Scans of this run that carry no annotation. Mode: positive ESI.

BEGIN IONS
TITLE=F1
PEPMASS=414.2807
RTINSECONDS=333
237.129 100
315.175 37
238.127 16
316.177 14
128.064 5
159.082 4
181.079 4
210.136 4
172.945 4
251.121 4
END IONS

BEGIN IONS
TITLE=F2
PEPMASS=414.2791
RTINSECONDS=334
237.129 100
315.180 27
238.134 16
105.069 11
192.100 7
141.068 6
316.188 5
181.080 5
110.122 5
142.083 5
END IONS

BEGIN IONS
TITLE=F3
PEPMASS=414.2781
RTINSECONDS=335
237.128 100
316.177 31
238.131 23
315.173 23
317.182 10
239.105 9
281.084 9
331.224 9
399.186 9
295.197 8
END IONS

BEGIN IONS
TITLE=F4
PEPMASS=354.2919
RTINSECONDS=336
103.078 100
163.135 34
125.083 12
103.115 12
102.990 12
219.103 11
295.212 10
225.036 10
237.904 10
104.081 10
END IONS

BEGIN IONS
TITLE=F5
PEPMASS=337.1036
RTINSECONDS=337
337.100 100
103.076 28
149.060 10
179.001 7
197.009 5
160.986 5
105.039 4
177.084 3
215.017 3
105.027 3
END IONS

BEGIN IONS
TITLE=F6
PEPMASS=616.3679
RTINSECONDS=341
244.133 100
101.059 22
245.119 21
589.298 18
115.083 15
607.334 15
261.094 15
595.436 15
531.978 15
227.073 14
END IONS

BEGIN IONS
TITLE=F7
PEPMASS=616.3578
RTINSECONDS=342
244.115 100
245.126 45
147.072 35
376.137 24
291.888 24
247.079 21
115.079 20
320.173 19
377.153 19
506.162 18
END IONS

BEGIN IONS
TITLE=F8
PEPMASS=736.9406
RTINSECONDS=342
485.275 100
226.117 85
242.155 71
486.283 66
243.142 54
371.194 39
260.162 33
354.185 32
468.253 31
102.054 29
END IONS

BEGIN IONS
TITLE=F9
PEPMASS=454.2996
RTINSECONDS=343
299.263 100
300.268 24
301.264 14
204.130 12
331.222 12
301.055 11
318.797 10
314.203 10
433.210 10
141.071 10
END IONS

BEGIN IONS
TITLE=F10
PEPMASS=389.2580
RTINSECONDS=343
389.254 100
343.158 10
149.062 9
149.006 9
387.207 9
291.964 8
287.004 8
269.942 7
343.267 7
252.100 7
END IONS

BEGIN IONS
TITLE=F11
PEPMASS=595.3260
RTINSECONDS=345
335.155 100
317.153 39
353.168 32
336.161 23
595.324 20
539.270 17
578.260 17
297.108 15
335.091 14
226.092 13
END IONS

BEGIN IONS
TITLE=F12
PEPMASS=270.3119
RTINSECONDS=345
270.312 100
158.186 52
144.133 6
198.957 6
226.011 5
159.186 4
159.087 4
109.095 3
193.186 3
165.979 3
END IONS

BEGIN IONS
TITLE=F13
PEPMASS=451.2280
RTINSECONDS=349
353.234 100
354.239 21
297.189 19
191.156 14
100.114 13
191.143 12
175.150 12
203.147 10
192.149 9
187.125 7
END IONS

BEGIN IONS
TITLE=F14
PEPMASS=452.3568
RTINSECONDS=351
353.244 100
354.247 21
191.142 11
297.179 8
355.245 7
115.069 7
429.108 7
269.177 6
237.139 6
176.142 5
END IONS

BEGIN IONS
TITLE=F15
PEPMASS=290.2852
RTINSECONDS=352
249.182 100
198.220 51
199.223 20
233.155 16
250.188 16
222.099 15
131.089 14
107.050 13
133.103 13
231.174 12
END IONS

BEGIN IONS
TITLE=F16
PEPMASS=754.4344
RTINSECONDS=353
520.274 100
226.118 52
136.075 34
607.309 33
295.164 31
503.244 27
115.088 19
521.282 16
382.294 12
325.192 12
END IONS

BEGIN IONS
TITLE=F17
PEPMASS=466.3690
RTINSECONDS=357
367.264 100
368.269 27
204.121 12
205.142 8
369.260 8
259.938 8
215.144 7
199.136 7
185.141 7
100.114 6
END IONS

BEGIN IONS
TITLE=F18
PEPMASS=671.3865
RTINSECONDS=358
168.065 100
266.043 78
291.074 61
248.031 59
284.052 59
327.101 56
623.031 37
193.097 35
624.039 29
249.059 26
END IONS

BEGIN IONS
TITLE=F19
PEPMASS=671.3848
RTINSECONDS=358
168.066 100
249.058 33
624.039 27
623.057 25
184.038 23
109.045 23
206.026 23
193.094 22
291.081 22
541.023 20
END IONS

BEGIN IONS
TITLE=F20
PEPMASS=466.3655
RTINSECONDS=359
367.271 100
368.269 26
369.278 20
367.204 17
276.135 17
216.111 16
233.160 14
228.113 13
287.965 13
329.165 13
END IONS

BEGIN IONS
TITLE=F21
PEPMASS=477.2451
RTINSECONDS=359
251.119 100
293.156 78
397.181 69
233.085 68
269.154 63
138.029 63
223.106 59
195.014 56
225.123 55
174.114 51
END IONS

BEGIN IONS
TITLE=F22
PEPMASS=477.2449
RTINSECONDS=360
477.245 100
397.179 30
420.315 17
185.060 15
421.319 12
113.090 12
171.102 12
123.083 10
295.180 10
181.091 9
END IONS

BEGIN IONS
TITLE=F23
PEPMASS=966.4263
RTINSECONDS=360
966.422 100
357.443 23
378.147 19
832.625 17
853.912 16
923.000 16
353.142 15
805.862 15
285.087 15
265.183 15
END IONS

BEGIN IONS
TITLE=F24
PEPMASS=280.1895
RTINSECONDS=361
224.132 100
225.134 13
195.095 9
152.109 7
150.099 4
END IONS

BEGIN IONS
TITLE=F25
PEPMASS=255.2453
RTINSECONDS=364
130.159 100
173.169 13
178.091 11
166.062 9
213.088 7
179.087 7
156.150 5
199.153 3
END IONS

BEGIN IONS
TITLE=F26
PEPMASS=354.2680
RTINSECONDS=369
182.120 100
200.127 70
154.125 38
183.131 33
183.105 30
312.248 30
294.240 26
164.101 19
296.299 18
136.124 14
END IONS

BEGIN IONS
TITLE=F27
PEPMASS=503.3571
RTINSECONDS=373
239.097 100
126.971 93
257.021 88
184.100 87
423.265 86
304.100 84
210.957 82
382.934 82
174.930 82
498.189 82
END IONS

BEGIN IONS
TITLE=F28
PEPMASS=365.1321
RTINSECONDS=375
365.128 100
243.096 10
341.227 6
105.036 5
163.067 5
102.092 5
194.941 5
141.007 5
216.091 4
321.039 4
END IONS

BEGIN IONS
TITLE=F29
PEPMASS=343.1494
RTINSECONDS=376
105.033 100
163.087 70
106.026 15
106.044 10
165.074 7
171.102 5
164.081 5
185.064 5
221.087 5
327.995 4
END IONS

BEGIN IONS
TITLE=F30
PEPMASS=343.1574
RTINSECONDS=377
105.032 100
163.076 54
164.072 10
123.042 5
106.030 5
269.099 4
240.189 4
207.125 4
135.037 4
241.089 4
END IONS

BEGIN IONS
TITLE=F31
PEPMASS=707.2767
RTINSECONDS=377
248.118 100
476.251 48
476.759 28
257.116 24
413.161 22
365.123 20
249.114 18
477.260 13
476.724 10
207.091 9
END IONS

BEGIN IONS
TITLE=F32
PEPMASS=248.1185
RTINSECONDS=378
185.013 100
203.023 93
221.032 26
167.001 24
123.009 24
175.062 18
168.004 16
189.003 14
141.025 13
159.031 12
END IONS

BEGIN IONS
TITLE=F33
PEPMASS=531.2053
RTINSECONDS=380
495.231 100
531.210 84
285.101 51
413.146 44
496.260 35
414.152 32
267.100 30
303.118 29
167.005 24
495.284 20
END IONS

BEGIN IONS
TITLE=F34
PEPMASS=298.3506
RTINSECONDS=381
298.348 100
186.224 29
158.192 18
125.091 6
156.173 6
184.114 5
211.153 5
185.131 4
109.108 4
159.197 4
END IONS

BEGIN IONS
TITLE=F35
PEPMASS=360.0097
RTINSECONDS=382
303.256 100
163.087 98
163.101 93
164.036 88
123.075 86
169.019 86
166.952 85
197.142 81
163.066 75
180.995 71
END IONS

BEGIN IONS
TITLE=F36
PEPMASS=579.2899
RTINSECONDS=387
301.129 100
301.141 94
302.129 22
303.130 4
319.136 4
END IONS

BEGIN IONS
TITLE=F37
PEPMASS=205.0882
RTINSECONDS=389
149.024 100
121.047 17
165.072 14
119.082 13
186.109 12
150.031 8
END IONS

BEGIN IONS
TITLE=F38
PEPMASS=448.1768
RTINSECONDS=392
404.186 100
448.176 17
405.204 16
128.955 14
186.973 14
406.185 13
179.004 13
167.994 13
285.191 13
131.084 12
END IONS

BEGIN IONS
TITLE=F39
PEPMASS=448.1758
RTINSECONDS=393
404.185 100
405.196 20
179.085 7
245.057 6
438.054 6
354.077 6
395.130 6
237.111 6
134.027 6
185.041 6
END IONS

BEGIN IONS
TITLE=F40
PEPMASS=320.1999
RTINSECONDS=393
105.069 100
171.061 54
180.067 50
174.046 30
123.116 23
132.039 21
150.050 20
147.090 18
106.065 16
167.988 15
END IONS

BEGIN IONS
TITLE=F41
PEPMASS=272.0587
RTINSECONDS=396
130.163 100
95.100 15
148.095 14
131.161 12
251.103 12
235.975 12
142.072 11
168.003 11
169.992 11
215.165 11
END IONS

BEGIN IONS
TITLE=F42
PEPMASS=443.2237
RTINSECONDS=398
155.014 100
210.064 47
272.055 45
272.078 39
228.071 37
119.066 27
156.027 16
425.301 16
382.215 15
198.046 14
END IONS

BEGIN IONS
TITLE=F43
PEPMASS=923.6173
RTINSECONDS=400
323.201 100
341.208 83
324.196 23
342.212 20
324.225 18
342.239 14
343.221 8
448.166 8
133.081 5
282.128 5
END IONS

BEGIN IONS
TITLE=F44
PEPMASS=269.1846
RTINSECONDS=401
213.129 100
171.082 68
211.108 18
172.089 16
227.148 16
186.144 10
185.125 8
214.140 8
209.132 7
134.022 7
END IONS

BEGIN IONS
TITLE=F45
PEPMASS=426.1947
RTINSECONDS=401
155.015 100
272.062 37
119.067 30
109.060 20
184.038 16
382.189 14
230.997 14
119.051 13
177.217 11
236.114 11
END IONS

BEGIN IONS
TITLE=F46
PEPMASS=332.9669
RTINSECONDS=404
166.994 100
168.000 10
165.963 8
168.984 6
167.970 6
165.987 5
168.940 4
240.267 4
165.864 4
223.007 4
END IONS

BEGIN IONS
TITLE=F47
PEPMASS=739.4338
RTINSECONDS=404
448.175 100
449.184 47
144.073 26
246.830 25
315.163 25
188.100 21
137.062 20
155.011 18
109.064 18
449.274 18
END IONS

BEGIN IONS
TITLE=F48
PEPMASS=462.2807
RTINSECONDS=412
462.282 100
181.127 38
208.131 21
418.195 20
162.136 13
226.147 12
246.138 10
145.092 10
147.115 10
230.113 10
END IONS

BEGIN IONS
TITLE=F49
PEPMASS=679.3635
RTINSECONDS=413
679.364 100
283.257 12
377.227 5
376.241 4
177.113 4
188.093 4
284.277 3
557.316 3
419.247 3
382.675 3
END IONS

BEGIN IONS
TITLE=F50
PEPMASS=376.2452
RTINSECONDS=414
376.242 100
264.124 29
316.237 24
200.134 12
265.115 10
161.041 9
374.194 7
198.944 7
163.918 6
136.000 6
END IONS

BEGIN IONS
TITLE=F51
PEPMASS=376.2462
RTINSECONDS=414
376.241 100
264.118 34
316.213 30
164.113 16
317.224 14
109.085 14
143.077 12
209.187 10
218.045 10
113.055 10
END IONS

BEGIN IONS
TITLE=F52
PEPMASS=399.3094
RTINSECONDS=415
113.961 100
341.155 95
377.132 94
191.144 93
305.103 92
131.080 85
283.108 85
237.163 79
191.084 76
371.925 73
END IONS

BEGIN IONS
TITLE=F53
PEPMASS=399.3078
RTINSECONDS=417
399.306 100
115.955 11
300.182 8
148.072 8
304.020 7
160.087 7
359.194 7
143.030 7
281.174 6
171.059 6
END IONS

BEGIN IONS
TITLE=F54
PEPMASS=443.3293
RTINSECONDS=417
443.329 100
175.031 37
164.014 16
167.000 16
174.109 13
380.150 13
151.025 13
110.100 12
123.116 12
231.169 12
END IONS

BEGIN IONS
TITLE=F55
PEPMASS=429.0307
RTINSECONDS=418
262.035 100
167.993 65
263.045 18
234.048 14
169.002 8
148.016 7
264.044 6
264.017 5
111.016 5
168.041 5
END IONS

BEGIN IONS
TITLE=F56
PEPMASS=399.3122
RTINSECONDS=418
115.961 100
182.031 86
359.161 80
159.133 79
161.148 79
177.079 77
174.140 75
250.137 74
166.974 72
354.939 70
END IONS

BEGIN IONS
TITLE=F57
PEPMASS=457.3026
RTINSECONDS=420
95.100 100
359.238 97
147.125 95
146.098 93
144.092 91
168.003 79
170.164 74
208.126 72
211.100 70
116.112 68
END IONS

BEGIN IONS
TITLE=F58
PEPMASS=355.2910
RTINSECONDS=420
95.073 100
167.989 99
156.149 89
115.060 88
233.071 87
137.007 81
230.170 78
117.047 76
174.055 76
137.104 75
END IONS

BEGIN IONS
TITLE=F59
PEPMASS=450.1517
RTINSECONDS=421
135.083 100
316.081 55
450.145 41
136.082 36
107.049 30
188.114 27
212.106 25
148.092 24
169.004 24
136.020 23
END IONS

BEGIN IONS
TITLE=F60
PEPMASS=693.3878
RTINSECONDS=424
693.390 100
341.106 9
691.368 8
331.229 7
597.463 7
304.216 6
133.085 6
598.481 6
185.092 6
361.259 6
END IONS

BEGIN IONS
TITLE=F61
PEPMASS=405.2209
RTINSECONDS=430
327.179 100
105.067 97
249.138 50
328.183 29
249.102 14
250.131 13
106.071 13
221.112 10
167.984 10
171.079 9
END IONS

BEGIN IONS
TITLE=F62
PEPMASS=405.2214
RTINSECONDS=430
327.179 100
249.131 99
105.068 69
327.148 59
328.174 41
103.053 29
167.982 27
221.099 27
201.155 25
165.057 23
END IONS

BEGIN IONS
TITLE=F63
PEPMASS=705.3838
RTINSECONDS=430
625.322 100
177.115 55
151.109 54
564.500 50
397.069 49
703.662 46
542.377 43
97.068 42
683.395 40
169.100 40
END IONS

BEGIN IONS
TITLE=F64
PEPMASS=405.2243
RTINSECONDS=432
105.071 100
249.127 96
327.168 86
250.130 38
328.182 32
206.111 17
179.082 15
103.058 14
106.078 11
329.205 11
END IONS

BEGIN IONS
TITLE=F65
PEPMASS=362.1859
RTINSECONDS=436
362.189 100
298.166 50
303.121 39
257.127 35
312.152 31
298.692 21
248.113 21
285.102 18
303.089 18
148.076 17
END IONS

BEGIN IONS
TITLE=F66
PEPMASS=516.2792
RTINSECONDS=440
434.210 100
105.069 30
132.043 27
435.211 17
225.127 15
357.173 13
329.138 13
330.144 11
105.027 10
247.109 8
END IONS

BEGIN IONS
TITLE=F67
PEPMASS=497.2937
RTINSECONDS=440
137.044 100
167.093 91
495.332 87
494.323 63
444.673 62
283.267 52
193.168 52
135.105 51
438.214 48
166.862 48
END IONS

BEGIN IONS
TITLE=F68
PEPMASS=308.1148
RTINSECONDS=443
167.992 100
308.112 18
168.998 12
166.973 11
167.010 10
169.982 7
170.009 4
113.977 4
135.111 4
150.134 4
END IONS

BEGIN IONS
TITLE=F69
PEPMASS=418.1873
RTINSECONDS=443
191.143 100
252.143 15
192.163 12
268.096 9
192.141 8
193.146 8
175.127 7
234.093 6
269.089 6
189.165 6
END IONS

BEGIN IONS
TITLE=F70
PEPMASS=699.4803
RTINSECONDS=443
159.040 100
193.110 98
255.192 93
392.073 91
598.382 91
311.271 88
468.178 86
383.249 85
259.232 83
387.256 83
END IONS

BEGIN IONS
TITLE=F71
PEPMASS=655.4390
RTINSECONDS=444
655.448 100
338.193 4
243.087 3
435.245 3
126.050 3
568.487 3
283.280 3
117.087 3
277.099 3
643.568 3
END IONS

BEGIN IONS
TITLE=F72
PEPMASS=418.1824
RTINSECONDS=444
191.137 100
418.178 56
192.140 23
178.102 21
114.087 19
115.058 18
189.151 17
177.051 16
197.127 16
269.067 16
END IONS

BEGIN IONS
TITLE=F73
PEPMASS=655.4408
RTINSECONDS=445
655.436 100
597.258 68
598.233 42
541.164 37
325.215 22
205.164 22
337.060 20
409.080 20
530.862 17
595.387 16
END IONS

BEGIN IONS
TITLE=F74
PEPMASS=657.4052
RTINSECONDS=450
267.117 100
323.192 98
219.185 27
415.156 26
471.265 23
415.207 22
471.240 21
268.141 20
527.276 20
163.111 20
END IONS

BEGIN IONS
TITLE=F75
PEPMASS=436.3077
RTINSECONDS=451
324.172 100
259.230 59
259.254 59
135.142 48
177.153 44
189.167 43
324.116 40
212.046 38
255.286 33
125.140 29
END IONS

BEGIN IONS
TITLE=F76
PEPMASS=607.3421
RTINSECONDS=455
607.333 100
379.178 8
435.186 4
435.220 4
111.040 3
413.233 3
436.191 3
253.155 3
259.137 2
147.131 2
END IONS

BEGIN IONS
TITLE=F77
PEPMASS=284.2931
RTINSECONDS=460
284.289 100
282.219 65
116.103 29
212.116 21
156.093 20
95.087 15
159.140 14
135.096 14
267.235 14
135.124 13
END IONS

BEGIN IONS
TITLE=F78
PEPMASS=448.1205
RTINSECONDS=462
279.925 100
199.960 30
166.993 19
124.093 17
280.963 14
281.923 13
168.033 12
165.994 11
197.957 10
168.979 10
END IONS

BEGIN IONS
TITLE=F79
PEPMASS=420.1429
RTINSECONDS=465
105.072 100
364.087 43
260.024 29
167.997 28
253.175 26
365.086 24
106.072 19
316.089 11
225.164 9
169.993 8
END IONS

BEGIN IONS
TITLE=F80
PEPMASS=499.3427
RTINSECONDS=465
335.225 100
336.228 95
199.046 36
119.116 35
200.971 34
223.122 33
481.277 32
190.069 31
301.327 31
143.015 30
END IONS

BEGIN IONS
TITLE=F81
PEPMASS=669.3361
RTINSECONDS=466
369.187 100
613.269 78
181.027 51
557.210 40
301.157 32
614.274 27
313.122 22
245.090 18
370.193 16
613.390 12
END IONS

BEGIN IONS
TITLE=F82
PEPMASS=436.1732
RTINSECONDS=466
105.067 100
332.093 22
358.114 18
136.015 14
333.109 12
152.001 10
223.093 9
207.120 8
223.117 8
359.112 7
END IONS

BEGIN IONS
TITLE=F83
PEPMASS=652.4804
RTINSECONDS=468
309.282 100
309.331 27
310.287 14
133.097 9
127.085 5
191.164 5
291.277 5
536.399 4
326.314 4
132.097 4
END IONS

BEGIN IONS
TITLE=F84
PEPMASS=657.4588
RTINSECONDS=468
312.289 100
313.105 73
581.277 67
191.155 62
392.300 62
375.218 60
310.315 58
312.248 57
298.290 56
516.452 54
END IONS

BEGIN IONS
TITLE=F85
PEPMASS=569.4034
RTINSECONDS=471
456.262 100
265.169 97
313.329 87
371.067 69
343.111 69
161.118 68
162.127 66
186.057 66
357.191 63
263.153 63
END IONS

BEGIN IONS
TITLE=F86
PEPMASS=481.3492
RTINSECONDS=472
233.174 100
181.079 89
167.136 84
479.229 84
121.057 71
175.120 67
188.087 64
234.185 64
193.116 62
479.310 61
END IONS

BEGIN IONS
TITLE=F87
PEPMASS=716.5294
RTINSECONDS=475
575.520 100
576.526 36
576.490 30
239.248 20
577.505 16
306.249 11
313.255 9
264.263 8
576.420 7
161.136 7
END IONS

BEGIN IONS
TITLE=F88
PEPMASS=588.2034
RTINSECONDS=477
105.073 100
306.293 77
106.074 62
403.200 62
306.261 54
570.182 44
466.107 38
571.203 27
404.181 24
404.212 23
END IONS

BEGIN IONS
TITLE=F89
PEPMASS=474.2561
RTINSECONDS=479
191.163 100
191.132 74
152.024 70
173.139 50
418.201 41
173.110 30
135.069 27
174.139 24
419.203 23
131.093 22
END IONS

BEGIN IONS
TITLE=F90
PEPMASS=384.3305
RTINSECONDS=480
302.256 100
161.138 42
149.139 34
257.233 30
159.121 26
173.141 25
184.081 23
133.092 22
303.248 21
187.149 21
END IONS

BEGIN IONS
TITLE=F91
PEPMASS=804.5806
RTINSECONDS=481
146.982 100
621.485 60
184.073 56
745.489 37
599.499 34
622.488 29
746.421 17
746.492 15
161.137 15
355.233 15
END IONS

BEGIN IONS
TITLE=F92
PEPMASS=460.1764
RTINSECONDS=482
237.122 100
293.183 36
238.124 29
356.105 26
209.133 18
357.112 14
215.137 14
460.176 13
235.109 13
222.103 11
END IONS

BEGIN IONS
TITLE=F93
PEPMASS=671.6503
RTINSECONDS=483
310.314 100
362.346 74
311.316 43
312.331 19
363.353 17
200.039 7
280.272 7
156.126 7
168.137 6
573.496 6
END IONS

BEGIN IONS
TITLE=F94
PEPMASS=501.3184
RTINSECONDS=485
105.095 100
441.226 83
134.004 82
332.172 77
261.205 75
499.413 72
383.215 71
184.091 70
234.114 70
205.221 69
END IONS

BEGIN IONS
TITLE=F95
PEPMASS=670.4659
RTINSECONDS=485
575.496 100
575.554 90
310.293 72
313.179 66
155.992 64
201.103 63
251.118 63
569.483 62
623.030 62
126.058 59
END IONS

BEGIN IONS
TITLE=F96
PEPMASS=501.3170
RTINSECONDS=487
501.319 100
279.121 13
231.179 4
293.201 3
499.429 3
107.045 3
136.025 3
121.062 3
229.208 3
179.108 3
END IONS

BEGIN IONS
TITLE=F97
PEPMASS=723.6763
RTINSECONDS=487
362.344 100
363.349 25
362.282 14
100.110 8
297.129 8
184.077 7
237.111 6
263.238 5
252.234 5
363.407 5
END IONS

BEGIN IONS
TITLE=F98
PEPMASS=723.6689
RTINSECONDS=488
362.338 100
237.112 27
362.382 17
363.375 16
363.314 14
721.431 14
297.119 13
184.065 13
269.098 12
95.092 10
END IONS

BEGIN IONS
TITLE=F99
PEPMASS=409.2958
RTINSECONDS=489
409.297 100
355.249 41
297.162 37
297.183 37
337.216 22
363.344 21
123.117 20
189.064 17
177.176 17
362.352 16
END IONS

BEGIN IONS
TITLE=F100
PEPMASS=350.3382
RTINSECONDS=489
268.277 100
98.073 70
135.136 70
100.080 63
139.105 61
111.125 59
125.007 59
109.109 57
168.002 47
269.277 46
END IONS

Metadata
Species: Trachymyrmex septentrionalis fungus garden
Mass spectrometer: maXis
Material: fungus garden
Extract: dichloromethane-methanol 2:1
Method: reverse phase C18, ESI positive, maXis Q-TOF
Latitude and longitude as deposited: 34.58 N, 78.45 W
Study: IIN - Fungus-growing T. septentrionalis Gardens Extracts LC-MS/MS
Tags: Trachymyrmex septentrionalis, Fungus-growing ants
MassIVE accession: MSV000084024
